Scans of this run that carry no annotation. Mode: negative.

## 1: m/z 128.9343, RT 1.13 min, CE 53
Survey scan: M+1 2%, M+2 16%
50.178 6 | 54.218 7 | 62.188 6 | 80.366 7
84.944 100 | 91.992 22 | 103.558 8

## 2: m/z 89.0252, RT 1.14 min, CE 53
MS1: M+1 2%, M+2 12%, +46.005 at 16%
58.908 8 | 68.097 8 | 72.556 11 | 77.378 10
81.242 9 | 89.025 100

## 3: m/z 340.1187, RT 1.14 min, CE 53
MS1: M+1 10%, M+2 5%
61.988 100 | 91.992 5

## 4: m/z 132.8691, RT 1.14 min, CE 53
51.933 9 | 68.996 14 | 91.993 20 | 132.869 100

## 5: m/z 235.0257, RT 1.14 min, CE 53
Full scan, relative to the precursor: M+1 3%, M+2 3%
76.971 68 | 91.993 100 | 120.945 81 | 229.577 76

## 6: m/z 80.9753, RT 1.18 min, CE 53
79.482 100

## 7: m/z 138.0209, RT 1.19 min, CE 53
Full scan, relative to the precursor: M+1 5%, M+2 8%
65.998 14 | 67.249 9 | 74.457 10 | 108.023 53
118.652 13 | 138.021 100

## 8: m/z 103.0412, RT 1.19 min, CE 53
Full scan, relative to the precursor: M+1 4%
57.034 10 | 59.014 100 | 61.988 36 | 91.992 20
103.041 18

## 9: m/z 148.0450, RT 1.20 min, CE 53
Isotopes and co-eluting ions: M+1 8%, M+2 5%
56.073 19 | 57.976 100 | 85.923 27 | 91.992 42
103.014 26 | 129.107 29

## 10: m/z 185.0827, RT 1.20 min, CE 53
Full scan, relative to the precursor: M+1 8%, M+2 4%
65.032 67 | 74.949 65 | 84.997 93 | 91.990 100
146.043 74

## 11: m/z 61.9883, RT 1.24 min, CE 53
61.988 100

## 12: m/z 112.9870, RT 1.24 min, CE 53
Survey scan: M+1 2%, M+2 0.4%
68.996 100 | 112.987 3

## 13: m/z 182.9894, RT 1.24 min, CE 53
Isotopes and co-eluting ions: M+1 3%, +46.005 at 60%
68.996 100 | 112.987 33

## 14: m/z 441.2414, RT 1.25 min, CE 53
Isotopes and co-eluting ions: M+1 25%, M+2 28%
83.982 26 | 91.990 41 | 108.112 24 | 180.912 25
205.002 29 | 242.255 26 | 266.065 26 | 441.243 100

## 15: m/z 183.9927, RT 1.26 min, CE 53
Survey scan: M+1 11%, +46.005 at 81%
68.996 100 | 69.999 49 | 112.987 10 | 113.990 24

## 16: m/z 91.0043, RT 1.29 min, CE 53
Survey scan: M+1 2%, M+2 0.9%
53.149 84 | 59.737 89 | 68.064 94 | 81.389 87
83.773 100

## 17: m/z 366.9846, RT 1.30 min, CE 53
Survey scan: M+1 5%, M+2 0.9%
68.996 100 | 91.994 3 | 112.987 22 | 182.990 5

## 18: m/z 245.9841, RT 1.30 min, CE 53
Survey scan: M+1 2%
61.988 100

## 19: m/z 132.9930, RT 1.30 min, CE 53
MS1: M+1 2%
68.996 100 | 91.992 13 | 103.056 3 | 112.987 16
130.101 3

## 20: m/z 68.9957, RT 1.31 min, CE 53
56.259 85 | 59.592 96 | 65.366 100

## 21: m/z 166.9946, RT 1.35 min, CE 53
61.410 12 | 64.566 10 | 68.996 100 | 90.601 12
91.993 80 | 94.653 11 | 117.359 12 | 119.695 14

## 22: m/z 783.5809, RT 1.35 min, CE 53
67.417 74 | 68.877 75 | 79.720 90 | 85.049 81
108.740 89 | 125.231 92 | 160.415 83 | 169.019 80
202.334 74 | 271.945 100

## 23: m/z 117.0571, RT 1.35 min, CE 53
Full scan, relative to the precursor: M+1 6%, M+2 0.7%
71.050 85 | 115.041 3 | 117.057 100

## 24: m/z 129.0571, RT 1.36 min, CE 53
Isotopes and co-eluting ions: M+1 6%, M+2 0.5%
64.812 6 | 76.396 6 | 79.802 5 | 84.944 12
88.269 6 | 99.072 6 | 102.235 5 | 115.216 6
129.057 100

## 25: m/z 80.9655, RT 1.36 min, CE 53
80.966 100

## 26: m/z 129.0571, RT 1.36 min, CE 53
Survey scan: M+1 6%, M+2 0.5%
69.035 22 | 85.066 100 | 112.009 3

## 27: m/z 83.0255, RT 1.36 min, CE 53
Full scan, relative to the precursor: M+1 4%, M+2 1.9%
68.002 2 | 83.026 100

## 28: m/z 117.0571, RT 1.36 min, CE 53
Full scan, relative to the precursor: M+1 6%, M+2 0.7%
57.950 14 | 66.010 17 | 71.050 19 | 72.054 100
91.989 16

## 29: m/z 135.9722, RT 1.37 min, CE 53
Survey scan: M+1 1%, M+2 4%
51.003 4 | 79.958 7 | 80.966 30 | 91.992 6
135.972 100

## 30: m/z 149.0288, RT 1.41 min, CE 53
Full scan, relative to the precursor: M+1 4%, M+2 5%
57.035 28 | 62.019 28 | 92.046 32 | 103.041 100
104.016 39

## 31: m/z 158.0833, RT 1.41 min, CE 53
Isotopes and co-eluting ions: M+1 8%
74.025 100 | 91.990 56 | 121.144 44 | 158.084 59

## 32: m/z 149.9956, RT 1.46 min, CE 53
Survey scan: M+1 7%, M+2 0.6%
52.852 17 | 62.595 17 | 65.057 22 | 70.826 17
75.706 19 | 81.587 20 | 106.006 41 | 107.784 20
140.187 19 | 149.995 100

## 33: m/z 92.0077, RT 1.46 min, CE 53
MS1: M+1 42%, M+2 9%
60.293 92 | 63.702 100

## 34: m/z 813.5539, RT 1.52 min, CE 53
80.966 100 | 91.990 55 | 96.961 61 | 107.866 27
127.952 27 | 390.292 32 | 405.261 40 | 407.282 42

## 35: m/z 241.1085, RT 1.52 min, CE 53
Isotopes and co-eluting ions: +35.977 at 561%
55.653 41 | 74.760 48 | 79.958 100 | 80.958 44
137.571 60 | 166.250 52 | 169.322 50 | 195.114 61
216.453 58

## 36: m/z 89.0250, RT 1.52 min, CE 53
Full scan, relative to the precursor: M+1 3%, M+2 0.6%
71.014 3 | 87.009 2 | 89.025 100

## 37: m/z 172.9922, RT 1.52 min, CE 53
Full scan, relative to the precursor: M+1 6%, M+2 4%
79.958 12 | 93.036 100 | 172.992 14

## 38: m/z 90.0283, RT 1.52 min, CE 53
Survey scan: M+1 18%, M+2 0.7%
51.016 1 | 59.922 1 | 72.017 3 | 88.013 2
90.028 100

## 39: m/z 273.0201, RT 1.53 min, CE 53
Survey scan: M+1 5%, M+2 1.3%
68.996 100 | 89.025 36 | 112.987 23 | 182.990 5

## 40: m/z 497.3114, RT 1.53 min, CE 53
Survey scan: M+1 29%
89.025 100 | 96.961 5 | 407.281 13 | 497.313 13

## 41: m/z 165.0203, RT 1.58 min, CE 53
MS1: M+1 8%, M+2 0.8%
60.919 10 | 71.950 11 | 79.958 11 | 91.989 26
121.031 100

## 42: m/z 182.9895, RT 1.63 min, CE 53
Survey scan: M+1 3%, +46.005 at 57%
68.996 100 | 112.987 27

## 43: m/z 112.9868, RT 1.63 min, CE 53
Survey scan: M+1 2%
68.996 100 | 112.987 4

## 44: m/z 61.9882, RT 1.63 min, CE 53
61.988 100

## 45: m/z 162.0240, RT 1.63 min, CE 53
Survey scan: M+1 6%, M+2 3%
51.332 32 | 71.283 40 | 84.046 100 | 105.762 38
130.185 46 | 147.220 45

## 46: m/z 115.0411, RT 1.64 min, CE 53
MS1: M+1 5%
51.315 42 | 68.996 100 | 115.042 63

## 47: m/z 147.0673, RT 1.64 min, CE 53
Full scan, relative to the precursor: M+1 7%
53.988 20 | 57.034 38 | 59.014 100 | 74.063 21
147.068 45

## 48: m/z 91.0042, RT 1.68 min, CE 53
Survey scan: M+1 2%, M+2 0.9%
50.963 77 | 68.201 95 | 79.722 100 | 82.262 86

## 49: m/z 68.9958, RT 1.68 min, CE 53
57.929 83 | 60.541 100 | 67.220 99

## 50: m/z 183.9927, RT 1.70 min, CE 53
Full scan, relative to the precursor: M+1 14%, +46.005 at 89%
68.996 100 | 69.999 49 | 77.958 5 | 91.990 9
112.987 11 | 113.991 22

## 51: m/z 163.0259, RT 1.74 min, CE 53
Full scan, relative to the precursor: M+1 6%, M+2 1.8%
57.117 51 | 69.692 58 | 83.143 58 | 84.459 70
91.990 100 | 151.057 58 | 156.272 55

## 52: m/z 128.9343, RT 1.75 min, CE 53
84.944 100 | 85.030 69 | 91.989 25 | 91.995 22

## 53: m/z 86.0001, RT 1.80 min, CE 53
66.549 4 | 83.480 4 | 86.000 100

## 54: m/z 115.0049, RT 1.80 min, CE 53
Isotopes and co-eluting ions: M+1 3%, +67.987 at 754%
71.014 100 | 115.005 9

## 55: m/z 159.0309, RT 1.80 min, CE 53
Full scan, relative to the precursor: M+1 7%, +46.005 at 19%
59.014 100 | 91.991 42 | 115.041 57 | 140.943 12

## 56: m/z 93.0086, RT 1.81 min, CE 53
52.023 15 | 64.007 38 | 65.015 79 | 65.999 25
93.010 100

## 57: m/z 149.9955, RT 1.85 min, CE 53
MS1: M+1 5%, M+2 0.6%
56.944 15 | 74.963 17 | 106.006 68 | 110.996 18
149.996 100

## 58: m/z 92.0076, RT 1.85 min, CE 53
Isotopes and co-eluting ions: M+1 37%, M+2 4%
71.823 100 | 85.379 90

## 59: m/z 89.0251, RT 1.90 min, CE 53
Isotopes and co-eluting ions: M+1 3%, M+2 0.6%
71.014 3 | 87.009 2 | 89.025 100

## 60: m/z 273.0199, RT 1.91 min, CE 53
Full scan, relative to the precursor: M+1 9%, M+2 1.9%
68.996 100 | 89.025 33 | 112.987 23 | 182.990 5

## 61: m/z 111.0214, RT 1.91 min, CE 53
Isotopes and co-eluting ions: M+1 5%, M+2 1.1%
67.030 2 | 68.014 2 | 79.958 2 | 83.928 1
91.992 2 | 111.021 100

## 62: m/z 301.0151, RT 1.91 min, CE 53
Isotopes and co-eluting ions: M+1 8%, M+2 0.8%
68.996 15 | 73.030 100 | 99.010 7 | 117.021 63

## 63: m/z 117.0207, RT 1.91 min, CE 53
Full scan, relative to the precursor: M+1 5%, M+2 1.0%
73.030 97 | 74.033 9 | 75.034 100 | 99.010 3
101.014 15

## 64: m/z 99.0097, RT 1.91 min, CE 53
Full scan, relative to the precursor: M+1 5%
55.019 29 | 57.976 19 | 71.014 16 | 91.988 23
91.994 16 | 99.010 100

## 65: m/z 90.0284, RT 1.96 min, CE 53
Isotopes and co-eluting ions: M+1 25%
57.179 5 | 58.445 5 | 90.029 100

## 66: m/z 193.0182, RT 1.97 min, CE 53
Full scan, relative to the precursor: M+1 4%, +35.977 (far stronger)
50.003 4 | 77.056 5 | 79.958 12 | 80.966 100
91.989 9 | 91.994 8 | 122.922 5 | 179.981 6
193.019 9

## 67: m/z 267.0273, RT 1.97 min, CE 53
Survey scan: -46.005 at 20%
61.978 60 | 79.890 67 | 91.989 100 | 91.994 79
238.188 58

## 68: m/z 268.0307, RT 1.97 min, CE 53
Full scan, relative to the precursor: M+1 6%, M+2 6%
61.988 100 | 91.991 4

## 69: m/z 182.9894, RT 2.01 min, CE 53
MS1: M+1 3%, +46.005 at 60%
68.996 100 | 112.987 25

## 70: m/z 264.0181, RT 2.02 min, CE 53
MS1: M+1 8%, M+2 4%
57.976 100

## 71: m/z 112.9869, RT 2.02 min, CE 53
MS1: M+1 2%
68.996 100 | 112.987 4

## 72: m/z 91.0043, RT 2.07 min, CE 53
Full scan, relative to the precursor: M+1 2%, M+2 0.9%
54.144 97 | 68.609 100 | 71.856 98 | 76.331 88
78.864 93

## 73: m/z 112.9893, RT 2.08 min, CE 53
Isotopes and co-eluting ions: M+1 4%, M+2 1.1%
68.996 100 | 112.987 4

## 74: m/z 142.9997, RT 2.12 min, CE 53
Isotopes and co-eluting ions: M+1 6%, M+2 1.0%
59.014 45 | 71.014 64 | 91.992 61 | 99.010 42
99.927 45 | 115.922 100

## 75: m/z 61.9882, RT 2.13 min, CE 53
61.988 100

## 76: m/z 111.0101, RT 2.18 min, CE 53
51.552 52 | 55.019 100 | 56.355 45 | 70.853 55
80.793 49 | 83.015 85 | 91.388 55 | 100.268 52

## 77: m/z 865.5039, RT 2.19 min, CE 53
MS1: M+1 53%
78.959 100 | 87.985 4 | 91.989 6 | 91.994 5
96.971 5 | 152.997 6 | 263.332 5 | 865.509 94

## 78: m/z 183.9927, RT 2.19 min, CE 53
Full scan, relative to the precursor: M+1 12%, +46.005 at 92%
68.996 100 | 69.999 54 | 84.886 3 | 91.990 6
112.987 12 | 113.990 25

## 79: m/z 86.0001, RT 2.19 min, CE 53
53.200 4 | 63.913 5 | 71.080 5 | 83.835 5
86.000 100

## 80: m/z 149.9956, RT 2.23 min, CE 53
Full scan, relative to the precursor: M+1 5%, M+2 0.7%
51.293 13 | 106.006 58 | 117.317 17 | 149.996 100

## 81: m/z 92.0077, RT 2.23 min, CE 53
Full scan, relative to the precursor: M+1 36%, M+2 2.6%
56.990 100 | 59.057 94

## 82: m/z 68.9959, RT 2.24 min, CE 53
57.587 85 | 59.583 85 | 62.829 100

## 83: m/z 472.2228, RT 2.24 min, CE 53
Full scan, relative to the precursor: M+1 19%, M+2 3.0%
51.015 10 | 88.041 100 | 91.990 14 | 163.856 13
472.226 92

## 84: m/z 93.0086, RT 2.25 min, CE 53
56.031 17 | 64.007 24 | 65.014 97 | 65.999 33
93.010 100

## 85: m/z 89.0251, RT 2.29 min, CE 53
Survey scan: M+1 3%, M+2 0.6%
71.014 3 | 87.010 2 | 89.025 100

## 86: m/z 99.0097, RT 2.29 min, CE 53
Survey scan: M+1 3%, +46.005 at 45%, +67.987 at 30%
51.879 22 | 71.014 100

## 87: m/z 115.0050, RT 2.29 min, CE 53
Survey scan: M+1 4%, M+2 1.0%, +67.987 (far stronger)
61.946 9 | 71.014 100 | 91.991 25 | 107.113 10
113.046 10 | 115.005 32

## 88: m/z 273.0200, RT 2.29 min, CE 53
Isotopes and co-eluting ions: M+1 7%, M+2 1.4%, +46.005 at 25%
68.996 100 | 89.025 30 | 91.991 5 | 112.987 25
214.855 3

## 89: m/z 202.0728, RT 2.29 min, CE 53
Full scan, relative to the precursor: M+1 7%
51.013 17 | 64.946 22 | 72.046 28 | 91.993 79
98.026 100 | 102.057 77 | 182.949 20 | 202.073 46

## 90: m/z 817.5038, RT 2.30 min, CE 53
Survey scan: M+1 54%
59.014 9 | 78.959 100 | 205.894 7 | 279.234 18
574.837 8 | 605.232 8 | 628.809 7 | 644.994 8
780.208 13 | 817.508 91

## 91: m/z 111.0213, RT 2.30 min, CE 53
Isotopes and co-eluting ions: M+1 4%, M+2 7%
54.075 18 | 55.433 14 | 66.381 16 | 74.600 15
76.526 19 | 83.014 17 | 111.021 100

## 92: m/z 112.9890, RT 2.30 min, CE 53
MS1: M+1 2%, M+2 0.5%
68.996 100 | 112.987 3

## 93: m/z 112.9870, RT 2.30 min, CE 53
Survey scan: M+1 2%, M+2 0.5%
68.996 100 | 112.987 4

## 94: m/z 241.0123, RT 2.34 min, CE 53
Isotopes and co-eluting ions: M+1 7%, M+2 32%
59.014 67 | 71.014 61 | 87.009 29 | 99.010 30
112.989 100 | 143.000 89 | 173.009 31 | 208.987 36

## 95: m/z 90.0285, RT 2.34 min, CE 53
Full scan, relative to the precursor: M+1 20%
50.910 5 | 51.828 5 | 90.028 100

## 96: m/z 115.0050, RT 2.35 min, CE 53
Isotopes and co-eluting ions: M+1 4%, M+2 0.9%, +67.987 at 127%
71.014 30 | 72.017 100 | 74.025 65 | 91.992 32

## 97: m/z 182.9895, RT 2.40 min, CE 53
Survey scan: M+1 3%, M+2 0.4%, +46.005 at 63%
68.996 100 | 112.987 26

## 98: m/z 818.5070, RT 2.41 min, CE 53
59.014 7 | 78.959 100 | 91.988 21 | 91.994 31
270.794 8 | 280.238 10 | 302.230 8 | 408.475 9
764.294 8 | 818.511 77

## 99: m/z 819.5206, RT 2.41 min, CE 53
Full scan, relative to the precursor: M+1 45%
78.959 65 | 91.990 10 | 101.888 6 | 147.083 6
179.190 5 | 281.249 15 | 380.080 7 | 780.236 9
792.258 6 | 819.516 100

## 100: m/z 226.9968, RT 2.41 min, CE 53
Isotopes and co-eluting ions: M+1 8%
60.069 47 | 83.101 52 | 91.988 63 | 91.993 78
112.990 100 | 157.112 56

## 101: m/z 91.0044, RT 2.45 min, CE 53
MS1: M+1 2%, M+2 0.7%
50.542 94 | 58.118 87 | 67.898 100 | 69.882 84

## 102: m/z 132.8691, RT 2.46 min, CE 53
51.019 5 | 68.996 100 | 71.014 9 | 91.895 6
91.993 21 | 112.987 22 | 115.005 13 | 132.869 72

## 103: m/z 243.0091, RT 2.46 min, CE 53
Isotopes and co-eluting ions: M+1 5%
82.947 100 | 91.988 28 | 91.993 47 | 114.128 28
138.090 32

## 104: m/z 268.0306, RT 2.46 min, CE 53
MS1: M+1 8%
61.988 100 | 85.890 4 | 91.987 8 | 91.993 18

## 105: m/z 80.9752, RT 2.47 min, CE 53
78.564 100

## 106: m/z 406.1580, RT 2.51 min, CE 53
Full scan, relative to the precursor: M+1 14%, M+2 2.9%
61.988 100 | 87.057 18 | 88.041 22 | 91.991 5
115.089 6 | 129.069 7 | 159.079 5 | 186.126 5
343.164 16

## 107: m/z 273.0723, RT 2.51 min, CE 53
68.996 100 | 79.958 3 | 89.025 30 | 91.993 12
112.987 24 | 133.031 3 | 182.990 4 | 227.068 5

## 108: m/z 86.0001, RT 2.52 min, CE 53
63.498 91 | 76.159 100

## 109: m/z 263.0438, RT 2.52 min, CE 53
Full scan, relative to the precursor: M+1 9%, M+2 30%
61.041 20 | 91.987 44 | 91.994 100 | 95.076 20
96.945 21

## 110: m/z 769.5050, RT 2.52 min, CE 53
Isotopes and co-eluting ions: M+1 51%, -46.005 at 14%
61.932 15 | 78.960 85 | 78.963 15 | 80.966 15
91.992 100 | 279.234 59 | 372.100 19 | 386.473 16
648.160 19 | 769.507 74

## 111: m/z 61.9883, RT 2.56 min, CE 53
61.988 100

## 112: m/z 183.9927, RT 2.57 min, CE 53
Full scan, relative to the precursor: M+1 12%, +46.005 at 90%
68.996 100 | 69.999 47 | 91.990 6 | 112.987 11
113.990 16 | 145.976 3

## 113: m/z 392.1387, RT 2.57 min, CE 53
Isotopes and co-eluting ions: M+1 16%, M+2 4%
79.958 100 | 80.966 7 | 91.993 4 | 106.982 4
124.009 59 | 348.149 7

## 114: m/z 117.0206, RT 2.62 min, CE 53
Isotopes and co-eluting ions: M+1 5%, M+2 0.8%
73.030 100 | 99.010 9 | 99.927 5 | 117.021 24

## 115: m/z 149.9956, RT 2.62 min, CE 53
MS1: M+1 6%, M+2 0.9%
91.994 15 | 106.006 50 | 114.092 20 | 149.996 100

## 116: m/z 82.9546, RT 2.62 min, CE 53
66.959 15 | 82.955 100

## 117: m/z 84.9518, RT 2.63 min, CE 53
52.961 1 | 68.956 15 | 84.952 100

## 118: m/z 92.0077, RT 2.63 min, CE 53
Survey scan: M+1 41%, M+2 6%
52.752 81 | 58.377 89 | 59.140 87 | 80.166 99
83.713 100

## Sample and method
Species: Mus musculus
MS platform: Thermo Q Exactive Orbitrap
Study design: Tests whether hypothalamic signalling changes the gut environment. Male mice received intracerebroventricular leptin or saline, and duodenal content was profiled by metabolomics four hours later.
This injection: material: duodenum intestinal content; dose: 3 µg per mouse; treatment: intracerebroventricular leptin; time: 4 h after injection; chromatography: HILIC; Merck SeQuant ZIC-HILIC (150 x 2.1 mm, 5 µm)
Study: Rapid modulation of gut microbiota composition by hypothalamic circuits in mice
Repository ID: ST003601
